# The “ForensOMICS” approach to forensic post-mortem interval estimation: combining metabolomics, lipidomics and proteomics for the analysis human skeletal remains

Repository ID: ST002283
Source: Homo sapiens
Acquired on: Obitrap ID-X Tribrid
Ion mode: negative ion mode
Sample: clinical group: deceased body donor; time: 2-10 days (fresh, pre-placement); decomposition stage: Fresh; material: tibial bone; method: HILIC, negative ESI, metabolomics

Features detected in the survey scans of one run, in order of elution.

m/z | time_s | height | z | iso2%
733.439 | 615 | 3.0e4 | - | -
588.895 | 616 | 8.5e4 | - | -
482.331 | 616 | 7.2e4 | - | -
971.705 | 616 | 5.1e4 | 1 | -
911.679 | 616 | 3.7e4 | 1 | -
562.820 | 616 | 3.3e4 | - | -
498.914 | 616 | 3.1e4 | - | -
867.631 | 616 | 1.2e5 | 1 | -
483.326 | 617 | 7.2e4 | 1 | -
965.741 | 617 | 4.9e4 | - | -
827.583 | 617 | 3.9e4 | - | -
512.877 | 617 | 3.0e4 | - | -
369.239 | 617 | 1.6e5 | 1 | -
877.551 | 617 | 9.7e4 | - | -
640.837 | 617 | 6.7e4 | - | -
394.261 | 617 | 6.2e4 | 1 | -
1037.817 | 617 | 4.0e4 | - | -
494.833 | 617 | 3.6e4 | - | -
751.408 | 617 | 3.2e4 | 1 | -
879.553 | 617 | 3.1e4 | - | -
782.685 | 618 | 8.3e4 | 1 | -
869.630 | 618 | 6.9e4 | - | -
909.680 | 618 | 5.7e4 | - | -
772.656 | 618 | 4.4e4 | 1 | -
709.361 | 618 | 3.4e4 | - | -
500.849 | 618 | 3.4e4 | - | -
441.279 | 618 | 3.0e4 | - | -
574.847 | 618 | 3.0e4 | - | -
897.692 | 619 | 8.1e4 | 1 | -
666.595 | 619 | 5.1e4 | 1 | -
646.853 | 619 | 4.2e4 | - | -
752.674 | 621 | 3.9e4 | 1 | -
927.713 | 622 | 4.1e4 | - | -
672.604 | 623 | 5.1e4 | 1 | -
737.639 | 623 | 4.9e4 | - | -
966.743 | 623 | 3.6e4 | - | -
704.653 | 624 | 1.5e5 | 1 | -
976.742 | 624 | 1.2e5 | - | -
798.508 | 624 | 5.3e4 | - | -
895.579 | 624 | 5.3e4 | 1 | -
1047.711 | 624 | 4.8e4 | - | -
463.326 | 624 | 4.4e4 | - | -
791.605 | 624 | 1.4e5 | 1 | -
726.659 | 624 | 9.9e4 | 1 | -
731.595 | 624 | 4.9e4 | 1 | -
359.261 | 624 | 4.8e4 | - | -
430.858 | 624 | 4.1e4 | - | -
824.542 | 624 | 3.8e4 | - | -
908.640 | 624 | 3.7e4 | - | -
997.683 | 625 | 4.0e4 | - | -
937.760 | 625 | 3.0e4 | - | -
756.670 | 625 | 1.2e5 | 1 | -
756.462 | 625 | 1.2e5 | 1 | 32
977.751 | 625 | 1.0e5 | - | -
973.721 | 625 | 6.8e4 | - | -
1044.699 | 625 | 6.1e4 | - | -
939.628 | 625 | 5.9e4 | - | -
1021.825 | 625 | 4.9e4 | - | -
390.872 | 625 | 4.0e4 | - | -
1077.836 | 625 | 3.8e4 | 1 | -
912.602 | 626 | 1.4e5 | - | -
692.618 | 626 | 9.4e4 | 1 | -
789.644 | 626 | 9.2e4 | - | -
823.540 | 626 | 6.3e4 | - | -
777.590 | 626 | 5.4e4 | - | -
811.618 | 626 | 5.3e4 | - | -
708.613 | 626 | 5.1e4 | - | -
724.644 | 626 | 4.9e4 | - | -
914.603 | 626 | 4.8e4 | - | -
883.598 | 626 | 4.4e4 | - | -
839.614 | 626 | 3.8e4 | - | -
1002.650 | 626 | 3.5e4 | - | -
868.590 | 626 | 3.4e4 | - | -
842.561 | 626 | 3.3e4 | - | -
779.597 | 626 | 3.2e4 | - | -
860.698 | 627 | 8.4e4 | 1 | -
834.654 | 627 | 8.4e4 | - | -
820.580 | 627 | 7.2e4 | 1 | -
812.618 | 627 | 6.3e4 | - | -
1045.702 | 627 | 5.3e4 | - | -
998.686 | 627 | 4.2e4 | - | -
940.628 | 627 | 3.4e4 | - | -
735.543 | 627 | 3.1e4 | - | -
788.641 | 628 | 1.5e5 | - | -
760.611 | 628 | 1.3e5 | 1 | -
707.610 | 628 | 1.1e5 | - | -
728.554 | 628 | 1.1e5 | 1 | 85
913.604 | 628 | 9.8e4 | - | -
938.628 | 628 | 9.5e4 | - | -
866.589 | 628 | 9.4e4 | - | -
797.506 | 628 | 7.7e4 | - | -
942.809 | 628 | 7.5e4 | 1 | -
778.594 | 628 | 5.3e4 | - | -
802.658 | 628 | 5.1e4 | 1 | -
831.652 | 628 | 4.8e4 | - | -
747.597 | 628 | 4.5e4 | - | -
738.658 | 628 | 4.0e4 | - | -
790.645 | 628 | 3.4e4 | - | -
746.598 | 628 | 3.8e4 | - | -
1022.827 | 628 | 3.3e4 | - | -
1010.770 | 629 | 1.2e5 | - | -
464.876 | 629 | 3.7e4 | - | -
692.654 | 632 | 1.1e5 | 1 | -
917.742 | 632 | 8.3e4 | 1 | -
937.729 | 632 | 3.8e4 | - | -
666.638 | 634 | 4.8e4 | - | -
994.775 | 635 | 3.9e4 | - | -
986.769 | 636 | 1.3e5 | - | -
766.690 | 636 | 8.2e4 | 1 | -
947.751 | 636 | 6.9e4 | 1 | -
993.771 | 636 | 3.7e4 | - | -
756.661 | 636 | 3.2e4 | - | -
776.635 | 637 | 6.5e4 | 1 | -
975.734 | 637 | 6.7e4 | - | -
713.638 | 638 | 7.1e4 | 1 | -
764.637 | 638 | 5.9e4 | 1 | -
810.625 | 638 | 4.6e4 | 1 | -
799.504 | 638 | 3.1e4 | - | -
740.674 | 639 | 1.2e5 | 1 | 15
730.645 | 639 | 5.4e4 | - | -
967.756 | 640 | 8.4e4 | 1 | -
530.368 | 640 | 6.4e4 | - | -
770.685 | 640 | 7.2e4 | 1 | -
932.717 | 640 | 3.7e4 | - | -
760.657 | 641 | 3.2e4 | 1 | -
692.653 | 641 | 8.1e4 | - | -
738.659 | 641 | 5.6e4 | 1 | -
725.639 | 642 | 9.9e4 | 1 | -
656.882 | 642 | 4.3e4 | - | -
925.723 | 645 | 8.7e4 | 1 | -
377.242 | 646 | 3.0e4 | - | -
927.724 | 647 | 4.0e4 | - | -
979.758 | 647 | 7.1e4 | - | -
782.571 | 647 | 3.2e4 | 1 | -
1001.753 | 648 | 3.3e4 | - | -
1011.782 | 648 | 1.1e5 | 1 | 37
941.739 | 648 | 4.2e4 | - | -
1002.757 | 648 | 3.8e4 | - | -
508.347 | 649 | 9.1e4 | - | -
977.755 | 650 | 9.0e4 | - | -
980.760 | 650 | 3.9e4 | - | -
978.758 | 650 | 9.4e4 | - | -
844.630 | 650 | 6.9e4 | - | -
756.545 | 652 | 9.4e4 | - | -
818.721 | 652 | 7.9e4 | 1 | 26
808.693 | 652 | 3.6e4 | 1 | -
879.553 | 653 | 3.4e4 | - | -
902.574 | 653 | 3.0e4 | - | -
754.690 | 654 | 6.8e4 | 1 | -
710.664 | 654 | 5.9e4 | 1 | -
835.710 | 654 | 4.2e4 | 1 | -
560.347 | 654 | 7.0e4 | - | -
884.599 | 654 | 3.7e4 | - | -
744.661 | 654 | 3.6e4 | - | -
844.736 | 655 | 1.3e5 | 1 | 23
784.701 | 655 | 1.0e5 | 1 | 18
774.671 | 655 | 6.8e4 | 1 | 44
937.750 | 655 | 5.0e4 | - | -
834.708 | 655 | 4.5e4 | - | -
649.370 | 655 | 3.4e4 | - | -
717.566 | 655 | 3.3e4 | - | -
670.625 | 656 | 9.4e4 | 1 | 33
356.922 | 656 | 3.1e4 | - | -
697.644 | 657 | 3.0e4 | - | -
706.669 | 657 | 6.7e4 | 1 | -
739.654 | 658 | 8.5e4 | 1 | -
790.651 | 658 | 5.0e4 | 1 | -
731.596 | 660 | 1.0e5 | 1 | -
945.771 | 660 | 3.2e4 | - | -
969.771 | 661 | 6.8e4 | 1 | -
838.615 | 663 | 1.0e5 | - | -
995.785 | 663 | 3.4e4 | - | -
498.845 | 663 | 5.9e4 | - | -
718.853 | 664 | 7.2e4 | - | -
694.669 | 664 | 6.0e4 | 1 | -
794.721 | 665 | 7.3e4 | 1 | -
698.794 | 665 | 4.5e4 | - | -
784.692 | 665 | 3.6e4 | - | -
820.736 | 666 | 9.6e4 | 1 | -
810.707 | 666 | 4.6e4 | 1 | -
484.328 | 666 | 4.2e4 | - | -
560.884 | 666 | 3.1e4 | - | -
785.696 | 667 | 3.1e4 | - | -
758.676 | 668 | 8.3e4 | 1 | 32
714.651 | 668 | 5.8e4 | 1 | -
1034.675 | 668 | 3.1e4 | - | -
724.679 | 668 | 8.7e4 | 1 | -
768.705 | 669 | 1.4e5 | 1 | 18
798.716 | 669 | 6.4e4 | 1 | -
788.688 | 669 | 3.6e4 | - | -
987.693 | 669 | 4.1e4 | - | -
846.751 | 670 | 1.3e5 | 1 | 21
766.690 | 670 | 3.5e4 | 1 | -
757.544 | 670 | 3.5e4 | - | -
421.278 | 670 | 3.4e4 | - | -
865.586 | 671 | 1.3e5 | - | -
482.331 | 671 | 8.5e4 | - | -
867.588 | 671 | 4.4e4 | - | -
570.841 | 671 | 4.1e4 | - | -
632.806 | 671 | 3.1e4 | - | -
920.598 | 671 | 8.2e4 | 1 | -
376.902 | 671 | 3.9e4 | - | -
955.648 | 672 | 1.5e5 | - | -
536.197 | 672 | 3.1e4 | - | -
370.242 | 672 | 6.7e4 | - | -
530.865 | 672 | 3.5e4 | - | -
512.876 | 672 | 3.4e4 | - | -
377.242 | 672 | 3.0e4 | - | -
500.849 | 673 | 5.1e4 | - | -
736.680 | 673 | 4.0e4 | - | -
990.794 | 673 | 3.3e4 | - | -
992.636 | 673 | 4.2e4 | 1 | -
510.879 | 674 | 1.1e5 | - | -
916.669 | 675 | 3.4e4 | - | -
936.696 | 676 | 3.7e4 | - | -
855.557 | 677 | 5.7e4 | 1 | -
991.637 | 677 | 4.6e4 | - | -
526.848 | 677 | 4.2e4 | - | -
650.366 | 677 | 3.8e4 | - | -
520.908 | 677 | 1.3e5 | - | -
572.849 | 677 | 1.1e5 | - | -
937.699 | 677 | 3.3e4 | - | -
820.736 | 678 | 1.4e5 | 1 | -
368.245 | 678 | 1.3e5 | - | -
648.368 | 678 | 7.2e4 | - | -
810.707 | 678 | 5.4e4 | 1 | 50
1086.745 | 678 | 3.7e4 | - | -
564.818 | 678 | 3.4e4 | - | -
483.326 | 679 | 9.4e4 | - | -
863.742 | 679 | 5.1e4 | 1 | -
702.807 | 679 | 4.9e4 | - | -
808.736 | 679 | 3.6e4 | - | -
1006.799 | 679 | 3.2e4 | - | -
836.723 | 679 | 1.5e5 | 1 | 51
394.261 | 679 | 9.3e4 | - | -
439.281 | 679 | 9.1e4 | 1 | -
509.350 | 679 | 4.0e4 | - | -
442.892 | 680 | 1.2e5 | - | -
956.647 | 680 | 8.2e4 | 1 | -
944.620 | 680 | 5.8e4 | - | -
506.860 | 680 | 5.2e4 | - | -
903.597 | 680 | 4.8e4 | - | -
835.651 | 680 | 3.6e4 | - | -
835.755 | 680 | 3.6e4 | - | -
1035.676 | 680 | 3.1e4 | - | -
428.843 | 680 | 3.1e4 | - | -
853.605 | 680 | 3.0e4 | - | -
954.649 | 680 | 1.6e5 | - | -
822.611 | 680 | 1.2e5 | 1 | 33
919.597 | 680 | 1.1e5 | - | -
945.644 | 680 | 8.6e4 | 1 | -
912.678 | 680 | 5.2e4 | - | -
834.755 | 680 | 3.9e4 | - | -
720.407 | 680 | 3.7e4 | - | -
1026.687 | 680 | 3.3e4 | - | -
441.279 | 681 | 3.8e4 | - | -
576.861 | 681 | 1.4e5 | - | -
825.584 | 681 | 1.3e5 | - | -
894.649 | 681 | 6.5e4 | 1 | -
409.289 | 681 | 4.3e4 | - | -
630.807 | 681 | 4.2e4 | - | -
532.864 | 681 | 3.4e4 | - | -
1091.844 | 681 | 3.2e4 | - | -
681.505 | 682 | 4.0e4 | - | -
738.695 | 682 | 3.7e4 | 1 | -
802.703 | 682 | 3.5e4 | 1 | 64
772.692 | 682 | 3.2e4 | 1 | 52
782.721 | 683 | 6.9e4 | 1 | -
812.730 | 683 | 5.3e4 | 1 | -
568.835 | 685 | 4.8e4 | - | -
494.833 | 686 | 5.1e4 | - | -
750.695 | 687 | 4.4e4 | 1 | -
366.873 | 688 | 3.0e4 | - | -
508.874 | 689 | 1.6e5 | - | -
432.863 | 689 | 4.4e4 | - | -
846.751 | 691 | 5.8e4 | - | -
812.723 | 692 | 3.9e4 | 1 | 48
838.738 | 694 | 7.7e4 | 1 | 48
874.783 | 697 | 3.2e4 | - | -
644.848 | 697 | 1.1e5 | - | -
796.736 | 697 | 8.7e4 | 1 | 19
752.711 | 697 | 7.0e4 | 1 | -
786.707 | 697 | 3.4e4 | 1 | 51
634.820 | 699 | 6.2e4 | - | -
594.836 | 700 | 4.0e4 | - | -
578.866 | 701 | 8.0e4 | - | -
646.853 | 701 | 5.7e4 | - | -
458.861 | 701 | 4.1e4 | - | -
838.780 | 701 | 3.4e4 | - | -
937.700 | 701 | 3.0e4 | - | -
640.836 | 702 | 9.1e4 | - | -
894.649 | 702 | 5.9e4 | - | -
358.859 | 702 | 4.4e4 | - | -
386.860 | 702 | 3.1e4 | - | -
642.834 | 702 | 3.9e4 | - | -
991.636 | 703 | 3.3e4 | - | -
826.586 | 704 | 8.5e4 | - | -
912.678 | 704 | 5.0e4 | - | -
852.602 | 704 | 4.8e4 | 1 | -
920.599 | 704 | 4.6e4 | - | -
706.816 | 704 | 4.2e4 | - | -
871.631 | 704 | 4.2e4 | - | -
1034.675 | 704 | 3.2e4 | 1 | -
440.284 | 704 | 3.0e4 | - | -
833.652 | 704 | 1.4e5 | - | -
827.583 | 704 | 8.1e4 | - | -
978.760 | 704 | 6.3e4 | 1 | -
411.268 | 704 | 5.4e4 | - | -
987.693 | 704 | 4.2e4 | 1 | -
904.602 | 704 | 3.0e4 | - | -
946.649 | 705 | 4.9e4 | 1 | -
638.829 | 705 | 4.5e4 | - | -
636.822 | 705 | 4.2e4 | - | -
909.677 | 705 | 1.3e5 | 1 | -
770.793 | 705 | 3.7e4 | - | -
936.696 | 705 | 3.6e4 | - | -
786.840 | 705 | 3.5e4 | - | -
504.862 | 706 | 1.4e5 | - | -
977.757 | 706 | 7.5e4 | - | -
708.824 | 706 | 6.7e4 | - | -
874.783 | 706 | 4.3e4 | 1 | -
776.811 | 706 | 4.1e4 | - | -
766.781 | 706 | 3.4e4 | - | -
848.767 | 706 | 1.1e5 | 1 | 19
828.584 | 706 | 5.2e4 | - | -
714.840 | 706 | 4.3e4 | - | -
484.328 | 706 | 3.0e4 | - | -
911.677 | 707 | 9.6e4 | - | -
838.738 | 707 | 4.3e4 | 1 | 41
992.638 | 707 | 3.3e4 | - | -
694.779 | 707 | 3.2e4 | - | -
980.760 | 707 | 3.0e4 | - | -
822.752 | 708 | 4.8e4 | 1 | -
426.846 | 708 | 4.2e4 | - | -
462.877 | 708 | 3.5e4 | - | -
774.803 | 708 | 3.2e4 | - | -
896.652 | 708 | 3.0e4 | - | -
438.872 | 708 | 4.9e4 | - | -
1005.796 | 708 | 3.7e4 | - | -
704.809 | 709 | 3.6e4 | - | -
662.823 | 709 | 3.5e4 | - | -
650.865 | 709 | 1.2e5 | 1 | -
712.835 | 709 | 8.0e4 | - | -
566.832 | 709 | 6.2e4 | - | -
780.823 | 709 | 5.0e4 | - | -
574.847 | 709 | 4.7e4 | - | -
364.876 | 709 | 4.3e4 | - | -
562.820 | 710 | 5.7e4 | - | -
496.831 | 710 | 3.5e4 | - | -
650.366 | 710 | 3.0e4 | - | -
810.753 | 711 | 3.4e4 | - | -
444.889 | 712 | 3.6e4 | - | -
446.261 | 718 | 3.9e4 | - | -
359.261 | 718 | 4.8e4 | - | -
850.782 | 721 | 3.0e4 | 1 | -
876.798 | 722 | 4.6e4 | 1 | -
824.768 | 725 | 3.1e4 | 1 | -
512.876 | 725 | 3.0e4 | - | -
520.908 | 726 | 1.2e5 | - | -
780.742 | 726 | 5.2e4 | 1 | -
632.806 | 726 | 3.5e4 | - | -
370.885 | 726 | 5.1e4 | - | -
795.591 | 728 | 9.4e4 | 1 | -
526.848 | 728 | 3.7e4 | - | -
517.298 | 729 | 6.5e4 | - | -
482.331 | 729 | 6.4e4 | - | -
506.860 | 729 | 4.7e4 | - | -
644.848 | 729 | 9.9e4 | - | -
494.833 | 729 | 4.8e4 | - | -
630.807 | 729 | 4.6e4 | - | -
473.253 | 729 | 3.2e4 | - | -
504.862 | 730 | 1.3e5 | - | -
442.892 | 730 | 1.3e5 | - | -
650.865 | 730 | 1.1e5 | - | -
825.584 | 730 | 9.7e4 | - | -
412.121 | 730 | 8.4e4 | 1 | -
797.591 | 730 | 5.8e4 | 1 | -
847.667 | 730 | 5.6e4 | - | -
702.807 | 730 | 5.1e4 | - | -
776.811 | 730 | 4.5e4 | - | -
726.384 | 730 | 4.2e4 | 1 | -
656.882 | 730 | 4.2e4 | - | -
496.831 | 730 | 4.1e4 | - | -
714.840 | 730 | 3.8e4 | - | -
755.543 | 730 | 3.8e4 | - | -
684.337 | 730 | 3.8e4 | 1 | -
903.599 | 730 | 3.6e4 | - | -
997.683 | 730 | 3.5e4 | - | -
436.875 | 730 | 1.3e5 | 1 | -
500.849 | 730 | 4.4e4 | - | -
432.863 | 730 | 4.4e4 | - | -
606.321 | 730 | 3.8e4 | - | -
642.834 | 730 | 3.4e4 | - | -
530.865 | 730 | 3.1e4 | - | -
869.630 | 731 | 1.5e5 | - | -
578.866 | 731 | 7.1e4 | - | -
634.819 | 731 | 6.3e4 | - | -
753.544 | 732 | 6.4e4 | - | -
566.832 | 732 | 6.3e4 | - | -
945.645 | 732 | 5.8e4 | - | -
